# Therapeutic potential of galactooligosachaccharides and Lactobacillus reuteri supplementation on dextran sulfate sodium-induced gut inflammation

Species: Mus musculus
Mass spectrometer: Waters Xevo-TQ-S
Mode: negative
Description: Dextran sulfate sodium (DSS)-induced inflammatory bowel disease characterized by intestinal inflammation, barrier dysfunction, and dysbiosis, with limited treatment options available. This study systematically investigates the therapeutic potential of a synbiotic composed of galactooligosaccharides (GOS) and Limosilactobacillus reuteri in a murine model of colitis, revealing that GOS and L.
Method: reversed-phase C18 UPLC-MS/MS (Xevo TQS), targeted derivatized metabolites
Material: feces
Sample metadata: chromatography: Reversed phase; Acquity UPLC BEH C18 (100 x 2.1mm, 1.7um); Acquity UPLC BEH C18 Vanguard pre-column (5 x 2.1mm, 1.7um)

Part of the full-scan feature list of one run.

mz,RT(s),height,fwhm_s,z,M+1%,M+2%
526.080,494,8.1e3,2,-,-,-
599.000,494,4.6e3,3,-,-,-
360.400,495,2.7e3,1,-,-,-
264.100,495,3.6e5,3,-,-,-
528.000,496,1.5e5,3,-,-,-
278.100,497,1.1e4,4,-,-,-
550.100,497,3.1e3,2,-,-,-
357.400,498,1.8e6,3,-,-,-
360.400,498,7.4e3,1,-,-,-
603.000,498,4.4e3,3,-,-,-
526.080,498,6.4e3,1,-,-,-
281.100,499,6.7e3,2,-,-,-
540.000,503,4.5e4,8,-,-,-
278.100,506,1.4e4,2,-,-,-
526.080,507,8.0e4,2,-,-,-
264.100,508,3.2e4,5,-,-,-
281.100,509,2.6e3,2,-,-,-
357.400,510,4.4e3,2,-,-,-
540.000,510,3.9e5,3,-,-,-
603.000,510,3.4e4,2,-,-,-
599.000,510,3.3e4,2,-,-,-
281.100,512,2.1e3,1,-,-,-
528.000,512,1.5e5,7,-,-,-
278.100,513,5.1e3,2,-,-,-
357.400,514,5.2e3,1,-,-,-
526.080,516,1.3e4,2,-,-,-
599.000,516,1.2e3,1,-,-,-
583.000,517,8.5e3,2,-,-,-
264.100,518,1.7e4,3,-,-,-
528.000,519,3.0e4,1,-,-,-
547.200,520,3.3e2,1,-,-,-
278.100,520,6.0e4,5,-,-,-
360.400,520,3.5e3,1,-,-,-
526.080,522,2.0e4,1,-,-,-
528.000,523,1.0e4,3,-,-,-
360.400,524,5.6e3,1,-,-,-
547.200,524,9.8e2,2,-,-,-
526.080,527,7.4e3,2,-,-,-
540.000,528,8.6e4,3,-,-,-
542.200,528,2.4e6,6,-,-,-
502.100,528,1.2e6,3,-,-,-
264.100,528,1.9e5,2,-,-,-
528.000,529,1.3e4,2,-,-,-
498.100,529,1.1e4,2,-,-,-
281.100,530,5.3e3,1,-,-,-
526.080,530,7.0e3,2,-,-,-
360.400,530,1.2e3,1,-,-,-
281.100,532,3.4e2,1,-,-,-
278.100,533,4.6e4,1,-,-,-
526.080,534,8.2e3,2,-,-,-
281.100,534,3.8e3,1,-,-,-
357.400,537,3.4e3,1,-,-,-
528.000,538,1.3e4,3,-,-,-
540.000,539,1.3e5,6,-,-,-
542.200,540,1.0e7,4,-,-,-
526.080,540,7.1e3,2,-,-,-
281.100,541,3.2e3,1,-,-,-
357.400,541,2.1e3,2,-,-,-
528.000,542,3.1e4,2,-,-,-
278.100,542,3.0e5,4,-,-,-
526.080,542,1.1e4,1,-,-,-
264.100,543,3.5e4,2,-,-,-
547.200,545,1.0e5,3,-,-,-
357.400,548,8.7e3,2,-,-,-
526.080,549,9.2e3,2,-,-,-
547.200,549,1.5e4,1,-,-,-
278.100,550,3.3e4,5,-,-,-
498.100,550,1.7e4,2,-,-,-
281.100,551,2.1e3,2,-,-,-
528.000,551,4.3e4,3,-,-,-
542.200,552,1.2e7,4,-,-,-
526.080,552,7.1e3,2,-,-,-
264.100,552,6.2e4,3,-,-,-
540.000,555,2.2e6,3,-,-,-
281.100,555,1.2e3,2,-,-,-
526.080,556,1.9e4,3,-,-,-
550.100,558,7.9e5,3,-,-,-
278.100,558,1.8e4,2,-,-,-
528.000,558,6.7e3,1,-,-,-
264.100,558,5.8e3,2,-,-,-
357.400,560,3.6e3,1,-,-,-
526.080,561,1.7e4,1,-,-,-
357.400,562,6.2e3,2,-,-,-
264.100,564,1.6e4,4,-,-,-
550.100,564,1.3e6,4,-,-,-
540.000,564,1.9e5,4,-,-,-
278.100,564,1.1e4,2,-,-,-
357.400,565,2.1e3,2,-,-,-
281.100,566,3.9e3,1,-,-,-
540.000,569,1.8e5,3,-,-,-
357.400,569,6.9e3,1,-,-,-
278.100,570,1.4e4,4,-,-,-
264.100,571,3.2e5,3,-,-,-
526.080,572,4.4e5,3,-,-,-
528.000,572,1.1e6,3,-,-,-
599.000,574,6.9e2,2,-,-,-
278.100,575,6.6e3,2,-,-,-
542.200,575,1.1e5,3,-,-,-
360.400,575,2.5e3,1,-,-,-
550.100,576,2.0e4,1,-,-,-
357.400,579,2.2e5,3,-,-,-
360.400,579,5.4e3,3,-,-,-
528.000,579,1.8e4,2,-,-,-
278.100,580,4.7e3,2,-,-,-
550.100,580,4.5e3,2,-,-,-
526.080,581,1.7e5,3,-,-,-
564.100,583,1.4e4,1,-,-,-
264.100,584,3.3e4,1,-,-,-
599.000,586,1.2e4,3,-,-,-
542.200,587,3.0e5,4,-,-,-
603.000,587,1.7e6,3,-,-,-
264.100,588,2.2e4,4,-,-,-
540.000,588,1.4e4,2,-,-,-
281.100,588,1.0e6,3,-,-,-
360.400,588,8.3e3,1,-,-,-
357.400,589,2.3e3,1,-,-,-
278.100,590,2.9e5,3,-,-,-
526.080,591,4.5e5,3,-,-,-
528.000,591,4.4e4,1,-,-,-
583.000,593,2.3e3,1,-,-,-
528.000,594,2.5e4,3,-,-,-
603.000,595,1.5e4,2,-,-,-
542.200,597,1.2e6,4,-,-,-
357.400,597,1.9e6,3,-,-,-
564.100,599,6.0e3,4,-,-,-
583.000,599,2.2e3,3,-,-,-
278.100,600,2.3e4,4,-,-,-
603.000,600,6.8e3,2,-,-,-
526.080,601,3.9e5,3,-,-,-
264.100,601,1.1e4,3,-,-,-
528.000,602,3.3e4,4,-,-,-
281.100,604,4.0e4,2,-,-,-
